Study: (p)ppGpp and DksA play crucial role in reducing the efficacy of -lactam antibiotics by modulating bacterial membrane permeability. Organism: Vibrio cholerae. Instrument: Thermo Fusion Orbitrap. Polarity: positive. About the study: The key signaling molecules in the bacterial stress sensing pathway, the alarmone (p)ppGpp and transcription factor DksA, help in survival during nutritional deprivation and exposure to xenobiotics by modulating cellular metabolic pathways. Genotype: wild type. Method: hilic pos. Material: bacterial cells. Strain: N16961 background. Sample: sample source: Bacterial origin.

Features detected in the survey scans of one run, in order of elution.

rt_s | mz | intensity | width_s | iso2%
381 | 346.0412 | 2.9e4 | 11 | -
381 | 393.0905 | 2.7e4 | 7 | -
381 | 84.0809 | 2.6e4 | 12 | -
381 | 662.0511 | 2.4e4 | 7 | -
381 | 501.0382 | 2.3e4 | 7 | -
381 | 172.0969 | 2.0e4 | 7 | -
381 | 258.1101 | 1.8e4 | 7 | -
381 | 700.0070 | 1.4e4 | 7 | -
381 | 247.0478 | 1.4e4 | 37 | -
381 | 373.1065 | 1.3e4 | 7 | -
381 | 208.9725 | 1.3e4 | 7 | -
381 | 157.0972 | 1.0e4 | 12 | -
381 | 365.0624 | 9.3e3 | 7 | -
381 | 229.1184 | 8.6e3 | 11 | -
381 | 420.0569 | 8.2e3 | 19 | -
381 | 169.0972 | 7.6e3 | 23 | -
381 | 127.0503 | 6.7e3 | 44 | -
381 | 226.1802 | 6.7e3 | 23 | -
383 | 428.0368 | 8.9e4 | 30 | -
383 | 168.0768 | 7.7e4 | 9 | -
383 | 198.0526 | 6.2e4 | 7 | -
383 | 127.0390 | 4.7e4 | 9 | -
383 | 200.0319 | 3.7e4 | 11 | -
383 | 651.1151 | 3.2e4 | 7 | -
383 | 386.0472 | 2.9e4 | 11 | -
383 | 351.0589 | 2.8e4 | 11 | -
383 | 418.9518 | 2.3e4 | 11 | -
383 | 145.1336 | 2.3e4 | 9 | -
383 | 570.8587 | 1.9e4 | 14 | -
383 | 297.2173 | 1.9e4 | 26 | -
383 | 207.0053 | 1.8e4 | 12 | -
383 | 113.0710 | 1.7e4 | 12 | -
383 | 537.9541 | 1.6e4 | 11 | -
383 | 474.8796 | 1.4e4 | 11 | -
383 | 608.8144 | 1.4e4 | 12 | -
383 | 592.8406 | 1.2e4 | 18 | -
383 | 395.0712 | 1.0e4 | 14 | -
383 | 122.0714 | 9.9e3 | 9 | -
383 | 172.1526 | 9.3e3 | 53 | -
383 | 559.9152 | 9.2e3 | 21 | -
385 | 434.9258 | 4.5e4 | 12 | -
385 | 291.9749 | 4.3e4 | 7 | -
385 | 110.0714 | 3.1e4 | 19 | -
385 | 238.0451 | 2.2e4 | 7 | -
385 | 554.8846 | 1.5e4 | 11 | -
385 | 329.0040 | 1.4e4 | 18 | -
385 | 232.9014 | 1.3e4 | 30 | -
385 | 706.7912 | 1.3e4 | 9 | -
385 | 237.9788 | 8.7e3 | 19 | -
385 | 346.9097 | 6.8e3 | 12 | -
385 | 444.0318 | 6.8e3 | 14 | -
387 | 500.1754 | 8.0e4 | 7 | -
387 | 266.1056 | 4.1e4 | 9 | -
387 | 465.9927 | 2.5e4 | 32 | -
387 | 256.8989 | 2.3e4 | 16 | -
387 | 272.8729 | 2.2e4 | 14 | -
387 | 506.7827 | 1.9e4 | 11 | -
387 | 375.2240 | 1.9e4 | 26 | -
387 | 392.8318 | 1.7e4 | 12 | -
387 | 175.1329 | 1.3e4 | 55 | -
387 | 115.0867 | 1.2e4 | 51 | -
387 | 368.8915 | 1.2e4 | 19 | -
387 | 490.8085 | 1.1e4 | 12 | -
387 | 680.6716 | 1.1e4 | 9 | -
387 | 124.0870 | 6.2e3 | 14 | -
388 | 391.1824 | 7.9e4 | 7 | -
388 | 291.1299 | 5.1e4 | 7 | -
388 | 430.7876 | 4.5e4 | 18 | -
388 | 544.7386 | 4.0e4 | 12 | -
388 | 528.7644 | 2.6e4 | 14 | -
388 | 278.8809 | 2.5e4 | 21 | -
388 | 408.8056 | 2.5e4 | 12 | -
388 | 429.1383 | 2.4e4 | 7 | -
388 | 582.6944 | 1.7e4 | 16 | -
388 | 448.7595 | 1.5e4 | 16 | -
388 | 441.1110 | 1.4e4 | 7 | -
388 | 384.8656 | 1.4e4 | 19 | -
388 | 546.7364 | 1.2e4 | 12 | -
388 | 417.1982 | 1.0e4 | 7 | -
388 | 432.7856 | 9.6e3 | 14 | -
388 | 664.6976 | 9.3e3 | 9 | -
388 | 194.0326 | 9.2e3 | 16 | -
388 | 584.6925 | 8.9e3 | 7 | -
388 | 248.1857 | 7.5e3 | 14 | -
388 | 218.9842 | 7.0e3 | 14 | -
388 | 145.0972 | 6.8e3 | 12 | -
388 | 289.2375 | 5.9e3 | 14 | -
390 | 111.0554 | 7.5e4 | 39 | -
390 | 176.8941 | 6.8e4 | 28 | -
390 | 446.7615 | 5.7e4 | 16 | -
390 | 427.0953 | 4.3e4 | 7 | -
390 | 312.8269 | 4.3e4 | 18 | -
390 | 566.7205 | 2.1e4 | 14 | -
390 | 468.7435 | 2.0e4 | 16 | -
390 | 414.8137 | 1.9e4 | 14 | -
390 | 452.7696 | 9.9e3 | 14 | -
390 | 550.7466 | 7.4e3 | 11 | -
392 | 320.1453 | 6.3e4 | 7 | -
392 | 296.8529 | 1.8e4 | 19 | -
392 | 484.7174 | 1.5e4 | 19 | -
392 | 350.7827 | 1.1e4 | 28 | -
392 | 160.9202 | 9.7e3 | 25 | -
392 | 558.6502 | 9.7e3 | 12 | -
392 | 542.6763 | 9.6e3 | 18 | -
392 | 458.6941 | 8.5e3 | 11 | -
392 | 99.0806 | 8.3e3 | 51 | -
392 | 359.9051 | 7.9e3 | 12 | -
392 | 702.6533 | 7.3e3 | 11 | -
392 | 139.1230 | 6.3e3 | 14 | -
394 | 384.7613 | 3.5e4 | 23 | -
394 | 368.7874 | 3.2e4 | 28 | -
394 | 217.1678 | 3.1e4 | 9 | -
394 | 406.7433 | 2.8e4 | 28 | -
394 | 254.1266 | 2.7e4 | 9 | -
394 | 422.7172 | 2.5e4 | 28 | -
394 | 108.0557 | 2.0e4 | 39 | -
394 | 386.7589 | 2.0e4 | 25 | -
394 | 370.7849 | 1.6e4 | 25 | -
394 | 264.0900 | 1.3e4 | 9 | -
394 | 352.8135 | 1.1e4 | 26 | -
394 | 496.6498 | 1.1e4 | 19 | -
394 | 275.8475 | 1.0e4 | 32 | -
394 | 400.9413 | 9.5e3 | 28 | -
394 | 334.8088 | 8.8e3 | 32 | -
394 | 252.9722 | 7.9e3 | 28 | -
394 | 81.0449 | 6.9e3 | 19 | -
394 | 470.7418 | 6.2e3 | 14 | -
395 | 348.7846 | 3.2e4 | 25 | -
395 | 416.9152 | 2.9e4 | 28 | -
395 | 198.8760 | 2.0e4 | 35 | -
395 | 116.0819 | 2.0e4 | 11 | -
395 | 424.7149 | 1.7e4 | 25 | -
395 | 408.7409 | 1.7e4 | 28 | -
395 | 142.9481 | 1.6e4 | 34 | -
395 | 71.0857 | 1.1e4 | 51 | -
395 | 498.6474 | 1.1e4 | 32 | -
395 | 411.7804 | 7.1e3 | 12 | -
395 | 464.7019 | 7.0e3 | 23 | -
395 | 520.6943 | 6.4e3 | 12 | -
397 | 214.8499 | 5.4e4 | 48 | -
397 | 286.7844 | 4.8e4 | 35 | -
397 | 332.8107 | 3.0e4 | 32 | -
397 | 164.1282 | 3.0e4 | 9 | -
397 | 316.8369 | 1.3e4 | 26 | -
397 | 390.7693 | 1.3e4 | 26 | -
397 | 454.8712 | 1.3e4 | 28 | -
397 | 480.6759 | 1.2e4 | 26 | -
397 | 438.8971 | 9.2e3 | 19 | -
397 | 364.7121 | 9.1e3 | 30 | -
397 | 248.8285 | 8.7e3 | 28 | -
397 | 290.8132 | 7.4e3 | 23 | -
397 | 544.6738 | 5.9e3 | 11 | -
399 | 199.2056 | 7.6e3 | 34 | -
399 | 543.9409 | 6.4e3 | 14 | -
401 | 90.0915 | 9.7e3 | 9 | -
401 | 298.0090 | 9.6e3 | 9 | -
401 | 139.1482 | 8.1e3 | 51 | -
401 | 444.6992 | 7.2e3 | 28 | -
401 | 323.2987 | 7.1e3 | 12 | -
401 | 111.0917 | 6.8e3 | 19 | -
401 | 438.6446 | 6.7e3 | 26 | -
401 | 313.8035 | 5.9e3 | 12 | -
403 | 527.1585 | 6.5e4 | 9 | -
403 | 487.1659 | 6.0e4 | 9 | -
403 | 325.1130 | 5.6e4 | 7 | -
403 | 617.0648 | 5.4e4 | 7 | -
403 | 679.0654 | 5.0e4 | 7 | -
403 | 463.1459 | 3.9e4 | 95 | -
403 | 505.1761 | 3.4e4 | 7 | -
403 | 663.0910 | 3.0e4 | 7 | -
403 | 306.7872 | 2.5e4 | 32 | -
403 | 130.0976 | 2.4e4 | 74 | -
403 | 260.0530 | 2.1e4 | 12 | -
403 | 131.1353 | 2.1e4 | 9 | -
403 | 601.0909 | 2.1e4 | 7 | -
403 | 277.2652 | 2.0e4 | 104 | -
403 | 272.8079 | 1.8e4 | 32 | -
403 | 202.1550 | 1.8e4 | 7 | -
403 | 107.0704 | 1.6e4 | 76 | -
403 | 123.0918 | 1.1e4 | 53 | -
403 | 327.0082 | 1.0e4 | 42 | -
403 | 354.2851 | 1.0e4 | 51 | -
403 | 144.1020 | 1.0e4 | 28 | -
403 | 482.6732 | 9.9e3 | 30 | -
403 | 139.0754 | 9.1e3 | 44 | -
403 | 337.3143 | 8.7e3 | 49 | -
403 | 184.1808 | 6.8e3 | 32 | -
403 | 462.6711 | 6.4e3 | 26 | -
404 | 153.0999 | 4.8e4 | 9 | -
404 | 279.2723 | 4.2e4 | 186 | -
404 | 180.9040 | 2.9e4 | 37 | -
404 | 619.0621 | 2.3e4 | 7 | -
404 | 308.7844 | 1.9e4 | 32 | -
404 | 287.2217 | 1.7e4 | 60 | -
404 | 115.0885 | 1.7e4 | 10 | -
404 | 72.0445 | 1.6e4 | 14 | -
404 | 141.1638 | 1.3e4 | 53 | -
404 | 251.2047 | 1.2e4 | 55 | -
404 | 418.6757 | 1.1e4 | 30 | -
404 | 309.2273 | 1.0e4 | 34 | -
